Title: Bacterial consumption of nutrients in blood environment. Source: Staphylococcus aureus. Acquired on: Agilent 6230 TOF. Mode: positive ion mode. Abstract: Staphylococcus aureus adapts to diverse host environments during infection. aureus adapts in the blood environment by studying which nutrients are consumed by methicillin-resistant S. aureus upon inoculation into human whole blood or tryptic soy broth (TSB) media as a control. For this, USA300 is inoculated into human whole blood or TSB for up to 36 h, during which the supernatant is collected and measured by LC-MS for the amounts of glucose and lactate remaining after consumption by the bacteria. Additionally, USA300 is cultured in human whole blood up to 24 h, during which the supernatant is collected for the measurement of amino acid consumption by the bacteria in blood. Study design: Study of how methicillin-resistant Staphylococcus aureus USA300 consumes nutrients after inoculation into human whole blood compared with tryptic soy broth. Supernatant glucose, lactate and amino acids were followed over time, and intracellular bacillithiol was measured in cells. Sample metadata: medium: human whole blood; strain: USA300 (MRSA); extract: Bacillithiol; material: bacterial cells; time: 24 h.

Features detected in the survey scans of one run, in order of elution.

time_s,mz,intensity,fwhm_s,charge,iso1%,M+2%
666,321.206,5.2e4,10,-,-,-
666,258.905,1.8e4,46,-,-,-
666,322.205,1.4e4,16,-,-,-
666,253.220,1.3e4,8,-,-,-
666,326.893,1.2e4,46,-,-,-
667,327.607,1.9e4,13,2,34,-
668,327.603,2.1e4,13,2,31,-
668,654.190,9.2e3,11,-,-,-
669,124.925,8.7e3,52,-,-,-
670,174.942,2.4e4,60,-,-,-
670,186.066,1.3e4,9,-,-,-
670,371.122,8.2e3,4,-,-,-
671,310.919,1.2e4,52,-,-,-
672,378.907,7.9e3,50,-,-,-
673,258.116,4.9e4,8,-,-,-
673,116.114,3.4e4,55,-,-,-
673,179.100,2.7e4,146,-,-,-
674,430.256,8.1e3,11,-,-,-
675,78.095,2.5e4,19,-,-,-
675,258.909,1.9e4,19,-,-,-
675,127.079,9.7e3,8,-,-,-
675,394.881,9.3e3,45,-,-,-
676,244.209,3.1e4,9,-,-,-
677,189.058,4.6e4,39,-,-,-
677,164.997,3.1e4,64,-,-,-
677,142.118,1.8e4,39,-,-,-
677,282.289,1.4e4,19,-,-,-
677,92.075,1.2e4,19,-,-,-
678,122.930,4.6e4,19,-,-,-
678,140.037,3.2e4,19,1,19,-
678,165.000,3.0e4,19,-,-,-
678,242.931,2.2e4,53,-,-,-
678,182.141,2.1e4,46,-,-,-
678,186.229,1.9e4,19,1,17,-
678,142.121,1.6e4,18,-,-,-
678,278.221,1.6e4,19,-,-,-
678,55.033,1.2e4,19,-,-,-
678,310.923,1.2e4,19,-,-,-
678,261.137,1.1e4,52,-,-,-
678,371.266,8.4e3,14,-,-,-
679,265.181,1.8e4,21,-,-,-
679,191.054,9.5e3,39,-,-,-
679,355.269,8.1e3,9,-,-,-
679,267.115,8.1e3,11,-,-,-
680,134.123,5.2e4,19,-,-,-
680,189.061,4.5e4,19,-,-,-
680,123.019,2.5e4,19,-,-,-
680,174.945,2.3e4,19,-,-,-
680,99.096,1.9e4,24,-,-,-
680,259.099,1.5e4,6,-,-,-
680,400.136,1.2e4,8,-,-,-
681,207.067,1.5e4,33,-,-,-
682,233.088,8.2e3,25,-,-,-
684,364.062,3.0e4,6,-,-,-
684,269.112,2.7e4,27,-,-,-
684,537.202,2.4e4,5,-,-,-
684,348.088,2.2e4,6,-,-,-
684,553.176,1.8e4,4,-,-,-
684,213.131,1.5e4,14,-,-,-
684,380.032,1.0e4,7,-,-,-
685,219.142,1.4e4,8,-,-,-
685,137.110,1.0e4,20,-,-,-
686,205.127,2.8e4,10,-,-,-
686,109.081,2.1e4,22,-,-,-
686,179.107,1.9e4,13,-,-,-
686,219.147,1.4e4,11,-,-,-
686,127.023,1.1e4,11,-,-,-
686,137.114,9.9e3,13,-,-,-
686,199.156,9.5e3,19,-,-,-
687,205.124,3.2e4,10,-,-,-
687,109.078,2.1e4,22,-,-,-
687,110.061,1.8e4,42,-,-,-
687,265.175,1.7e4,41,-,-,-
688,133.092,5.0e4,19,-,-,-
688,178.131,4.7e4,21,-,-,-
688,121.122,4.5e4,11,-,-,-
688,164.096,4.0e4,19,-,-,-
688,120.114,3.1e4,19,-,-,-
688,69.049,2.7e4,19,-,-,-
688,87.060,2.6e4,19,-,-,-
688,169.093,2.3e4,19,-,-,-
688,242.935,2.0e4,11,-,-,-
688,158.971,1.8e4,19,-,-,-
688,136.073,1.7e4,19,-,-,-
688,148.136,1.2e4,19,-,-,-
688,143.010,9.1e3,11,-,-,-
689,87.093,4.4e4,83,-,-,-
689,262.183,2.0e4,11,-,-,-
689,283.111,1.2e4,11,-,-,-
690,61.056,2.2e4,9,-,-,-
690,158.968,1.9e4,63,-,-,-
690,226.959,1.3e4,54,-,-,-
690,166.111,1.0e4,11,-,-,-
690,309.135,9.2e3,22,-,-,-
691,397.225,2.1e4,36,1,31,-
691,188.205,1.9e4,61,-,-,-
691,165.111,1.4e4,25,-,-,-
691,162.150,1.2e4,44,-,-,-
691,283.116,1.0e4,19,-,-,-
691,225.065,9.2e3,23,-,-,-
692,375.230,4.7e4,14,1,24,-
692,208.634,1.5e4,14,-,-,-
692,86.061,1.2e4,83,-,-,-
692,199.997,1.1e4,57,-,-,-
692,251.117,9.0e3,10,-,-,-
693,268.149,4.5e4,9,-,-,-
693,184.076,1.3e4,18,-,-,-
693,174.089,1.0e4,6,-,-,-
694,252.174,4.0e4,8,-,-,-
694,57.071,8.4e3,87,-,-,-
695,171.189,4.2e4,89,-,-,-
695,133.130,3.2e4,51,-,-,-
695,131.575,1.6e4,15,-,-,-
695,86.096,1.0e4,83,-,-,-
696,131.578,1.6e4,11,-,-,-
697,262.181,2.0e4,9,-,-,-
697,166.104,1.2e4,10,-,-,-
697,391.086,1.1e4,36,-,-,-
697,241.079,8.6e3,4,-,-,-
697,371.258,8.4e3,22,-,-,-
698,170.130,1.4e4,8,-,-,-
698,255.109,8.7e3,38,-,-,-
699,90.091,5.3e4,81,-,-,-
699,177.145,1.2e4,48,-,-,-
699,287.101,1.1e4,36,-,-,-
699,273.169,8.7e3,27,-,-,-
699,80.949,8.0e3,64,-,-,-
700,147.103,4.8e4,54,-,-,-
700,149.022,4.5e4,78,1,10,-
700,69.046,3.0e4,58,-,-,-
700,293.167,1.2e4,18,-,-,-
700,151.092,8.6e3,13,-,-,-
701,160.088,3.3e4,10,2,18,-
701,87.057,3.0e4,48,-,-,-
701,155.128,2.0e4,44,-,-,-
701,722.301,1.4e4,10,-,-,-
701,355.288,1.2e4,7,-,-,-
701,168.089,1.1e4,6,-,-,-
701,341.151,8.9e3,13,-,-,-
702,216.020,3.1e4,13,-,-,-
702,327.138,1.3e4,24,-,-,-
702,706.327,9.6e3,9,-,-,-
702,378.202,9.3e3,52,-,-,-
703,110.070,5.1e4,10,-,-,-
703,194.037,4.0e4,6,-,-,-
703,200.046,3.5e4,11,-,-,-
703,216.018,3.2e4,13,1,19,-
703,405.115,2.2e4,63,-,-,-
703,277.166,1.1e4,6,-,-,-
703,293.171,1.0e4,11,-,-,-
703,268.034,9.7e3,12,-,-,-
703,219.089,8.6e3,12,-,-,-
703,393.082,8.2e3,9,-,-,-
703,284.008,8.0e3,10,-,-,-
704,166.100,1.2e4,9,-,-,-
704,505.192,9.2e3,55,-,-,-
704,279.156,8.2e3,14,-,-,-
705,369.228,1.5e4,14,-,-,-
705,165.107,1.3e4,25,-,-,-
707,266.162,2.1e4,27,-,-,-
707,311.143,1.5e4,58,-,-,-
707,267.129,9.5e3,6,-,-,-
708,78.092,3.0e4,83,-,-,-
708,297.148,8.3e3,11,-,-,-
709,158.157,1.7e4,84,-,-,-
709,424.292,1.2e4,41,-,-,-
709,492.321,8.3e3,12,-,-,-
710,193.039,1.8e4,10,-,-,-
710,353.137,1.1e4,38,-,-,-
711,115.088,2.9e4,7,-,-,-
711,177.066,2.0e4,11,-,-,-
711,473.346,1.4e4,17,2,47,-
711,385.295,8.3e3,66,-,-,-
712,171.057,2.4e4,5,-,-,-
712,135.105,2.4e4,22,-,-,-
712,345.157,1.9e4,4,-,-,-
712,323.173,1.3e4,11,-,-,-
712,208.616,8.1e3,8,-,-,-
713,513.248,2.1e4,4,-,-,-
713,251.184,8.4e3,23,-,-,-
714,427.160,1.6e4,8,-,-,-
714,520.259,1.4e4,12,2,44,-
714,435.206,1.1e4,85,-,-,-
714,302.143,1.0e4,5,-,-,-
714,517.255,9.9e3,167,-,-,-
714,490.239,7.9e3,13,-,-,-
715,309.169,2.4e4,8,-,-,-
715,443.137,8.9e3,12,-,-,-
715,245.636,8.9e3,10,-,-,-
715,408.319,8.0e3,18,-,-,-
716,365.178,9.9e3,39,-,-,-
716,223.031,8.2e3,12,-,-,-
717,205.158,1.3e4,9,-,-,-
717,800.417,1.2e4,15,1,57,-
717,128.073,9.3e3,6,-,-,-
717,722.369,8.6e3,12,-,-,-
717,264.196,8.5e3,19,-,-,-
718,150.132,3.3e4,68,-,-,-
718,375.146,3.1e4,10,-,-,-
718,244.114,1.7e4,11,-,-,-
718,763.328,1.2e4,8,-,-,-
718,627.274,1.1e4,8,2,41,-
718,556.281,1.0e4,28,-,-,-
718,487.223,9.9e3,8,-,-,-
718,417.127,9.9e3,9,-,-,-
719,207.058,5.4e4,11,-,-,-
719,695.342,4.7e4,8,1,31,-
719,315.205,4.5e4,7,1,18,-
719,337.187,3.6e4,9,-,-,-
719,516.260,3.5e4,8,2,34,-
719,543.231,3.1e4,10,1,27,21
719,611.298,2.8e4,8,2,48,-
719,619.288,2.4e4,9,2,58,-
719,863.425,2.4e4,8,1,41,-
719,535.246,2.2e4,9,2,47,-
719,232.110,2.1e4,11,-,-,-
719,711.317,2.0e4,8,-,-,-
719,499.239,1.9e4,12,1,34,-
719,703.330,1.8e4,7,2,63,-
719,555.293,1.8e4,11,-,-,-
719,608.309,1.7e4,13,2,55,-
719,513.260,1.6e4,8,-,-,-
719,505.276,1.6e4,6,-,-,-
719,409.194,1.5e4,12,-,-,-
719,527.759,1.4e4,7,-,-,-
719,56.051,1.4e4,11,-,-,-
719,477.277,1.4e4,8,-,-,-
719,1031.508,1.4e4,7,1,48,-
719,353.142,1.4e4,11,-,-,-
719,524.254,1.3e4,7,-,-,-
719,879.400,1.3e4,8,1,51,-
719,595.246,1.1e4,9,-,-,-
719,695.843,1.1e4,6,2,128,-
719,787.370,1.1e4,6,2,65,-
719,231.606,1.1e4,9,-,-,-
719,462.211,1.1e4,10,-,-,-
719,779.369,1.1e4,4,-,-,-
719,1047.483,9.0e3,7,-,-,-
719,585.250,8.9e3,7,-,-,-
719,338.195,8.7e3,10,-,-,-
719,818.362,8.1e3,60,-,-,-
719,832.206,8.0e3,11,-,-,-
719,779.884,7.8e3,5,-,-,-
720,114.094,2.0e4,59,-,-,-
720,55.054,1.2e4,53,-,-,-
720,211.116,9.4e3,7,-,-,-
720,151.093,9.2e3,7,-,-,-
720,721.869,8.8e3,10,-,-,-
720,810.229,8.7e3,9,-,-,-
721,664.120,4.3e4,17,1,28,-
721,190.140,3.2e4,11,-,-,-
721,162.146,2.0e4,84,-,-,-
721,377.177,9.3e3,15,-,-,-
722,197.119,5.5e4,67,1,19,-
722,192.080,2.6e4,6,-,-,-
722,208.055,1.6e4,7,-,-,-
722,166.134,1.2e4,11,-,-,-
722,399.248,9.8e3,46,-,-,-
722,487.363,8.0e3,158,-,-,-
723,61.040,4.7e4,10,-,-,-
723,181.107,3.5e4,66,-,-,-
723,210.119,1.4e4,45,-,-,-
723,406.334,1.4e4,23,-,-,-
723,566.317,1.4e4,12,1,46,-
723,355.280,1.3e4,11,-,-,-
723,166.094,1.3e4,13,-,-,-
723,400.137,1.0e4,7,-,-,-
723,193.098,9.8e3,7,-,-,-
723,708.084,8.7e3,18,-,-,-
723,378.204,8.6e3,6,-,-,-
724,143.121,5.1e4,55,-,-,-
724,278.216,2.4e4,205,-,-,-
724,332.569,2.4e4,13,2,26,-
724,399.312,2.1e4,149,-,-,-
724,422.308,2.0e4,42,-,-,-
724,686.102,1.7e4,12,-,-,-
724,196.108,1.6e4,13,-,-,-
724,295.153,1.5e4,52,-,-,-
724,166.112,1.3e4,9,-,-,-
724,347.174,1.2e4,8,-,-,-
724,195.120,1.1e4,9,-,-,-
724,430.243,1.0e4,10,-,-,-
724,823.321,8.6e3,9,-,-,-
724,497.259,8.2e3,56,-,-,-
724,349.186,8.2e3,20,-,-,-
725,250.183,1.4e4,45,-,-,-
725,328.291,1.3e4,34,-,-,-
725,295.211,1.2e4,73,-,-,-
725,550.797,1.1e4,12,-,-,-
725,557.320,1.1e4,5,-,-,-
725,599.424,1.0e4,10,-,-,-
725,429.319,8.8e3,19,-,-,-
725,551.307,7.9e3,7,-,-,-
725,453.219,7.9e3,37,-,-,-
726,178.127,5.2e4,60,-,-,-
726,124.076,5.1e4,120,-,-,-
726,181.099,3.7e4,11,-,-,-
726,217.111,1.8e4,32,-,-,-
726,287.101,1.2e4,9,-,-,-
726,473.110,1.0e4,32,-,-,-
727,598.804,3.5e4,8,2,59,-
727,108.081,2.9e4,83,-,-,-
727,189.060,2.7e4,27,-,-,-
727,319.169,2.0e4,4,-,-,-
727,266.161,1.9e4,8,-,-,-
727,827.382,1.2e4,7,2,76,-
727,380.563,1.0e4,8,-,-,-
727,180.602,9.2e3,5,-,-,-
727,297.151,8.0e3,17,-,-,-
728,447.147,1.9e4,25,-,-,-
728,182.130,1.4e4,16,-,-,-
728,541.282,9.1e3,4,-,-,-
728,309.142,8.3e3,12,-,-,-
729,412.718,4.9e4,5,2,54,-
729,82.999,4.3e4,9,-,-,-
729,269.109,3.1e4,19,-,-,-
729,89.011,2.5e4,6,-,-,-
729,118.033,2.0e4,5,-,-,-
729,251.121,9.6e3,13,-,-,-
729,279.173,8.3e3,5,-,-,-
730,61.527,4.6e4,26,-,-,-
730,95.047,4.5e4,26,-,-,-
730,75.015,4.3e4,29,-,-,-
730,241.037,4.2e4,7,-,-,-
730,182.990,4.1e4,11,-,-,-
730,118.531,4.1e4,7,-,-,-
730,224.017,3.4e4,7,-,-,-
730,76.030,3.3e4,28,-,-,-
730,84.537,3.3e4,30,-,-,-
730,74.034,3.3e4,25,-,-,-
730,70.534,3.1e4,30,-,-,-
730,134.573,3.1e4,33,-,-,-
730,114.560,3.1e4,25,-,-,-
730,74.528,3.0e4,26,-,-,-
730,76.529,2.7e4,27,-,-,-
730,192.066,2.5e4,25,-,-,-
730,141.962,2.4e4,8,-,-,-
730,123.568,2.2e4,25,-,-,-
730,216.093,1.9e4,13,-,-,-
730,62.025,1.8e4,23,-,-,-
730,104.055,1.7e4,25,-,-,-
730,68.998,1.6e4,36,-,-,-
730,240.033,1.5e4,4,-,-,-
730,68.022,1.4e4,26,-,-,-
730,199.081,1.3e4,14,-,-,-
730,412.195,1.2e4,6,-,-,-
730,251.187,9.5e3,9,-,-,-
730,62.524,9.0e3,24,-,-,-
730,66.021,7.9e3,27,-,-,-
731,182.994,4.1e4,9,-,-,-
731,299.051,3.9e4,15,-,-,-
731,151.038,3.9e4,36,-,-,-
731,112.020,3.8e4,12,-,-,-
731,126.067,3.7e4,27,-,-,-
731,128.026,3.3e4,4,-,-,-
731,134.576,3.0e4,16,-,-,-
731,132.075,3.0e4,25,-,-,-
731,85.035,2.6e4,25,-,-,-
731,76.531,2.6e4,16,-,-,-
731,282.039,2.5e4,25,-,-,-
731,210.089,2.2e4,35,-,-,-
731,141.965,2.1e4,11,-,-,-
731,105.998,1.6e4,25,-,-,-
731,67.524,1.5e4,24,-,-,-
731,283.040,1.1e4,12,-,-,-
731,126.570,1.1e4,14,-,-,-
731,53.017,1.0e4,22,-,-,-
731,143.962,1.0e4,8,-,-,-
732,226.017,4.0e4,9,-,-,-
732,228.015,1.7e4,8,-,-,-
732,186.988,1.5e4,21,-,-,-
732,265.099,1.0e4,10,-,-,-
733,91.510,4.2e4,37,-,-,-
733,132.565,2.3e4,8,-,-,-
733,426.220,7.9e3,13,-,-,-
734,114.562,3.0e4,16,-,-,-
734,74.531,2.8e4,17,-,-,-
734,205.057,2.7e4,6,-,-,-
734,123.570,2.1e4,24,-,-,-
734,391.081,1.7e4,18,-,-,-
734,186.991,1.5e4,16,-,-,-
734,149.580,1.1e4,13,-,-,-
734,327.116,1.1e4,6,-,-,-
734,142.117,9.9e3,15,-,-,-
735,200.046,1.8e4,13,-,-,-
735,273.113,1.3e4,33,-,-,-
735,350.327,1.2e4,136,-,-,-
735,485.264,1.1e4,62,-,-,-
735,185.597,1.0e4,28,-,-,-
735,92.993,9.6e3,12,-,-,-
735,482.280,8.7e3,16,-,-,-
735,251.109,8.3e3,8,-,-,-
736,140.575,2.9e4,20,-,-,-
736,353.128,1.9e4,16,-,-,-
736,113.038,1.4e4,13,-,-,-
736,285.115,1.3e4,28,-,-,-
736,135.069,1.2e4,16,-,-,-
736,150.572,9.0e3,22,-,-,-
736,301.116,8.3e3,29,-,-,-
736,271.181,7.8e3,11,-,-,-
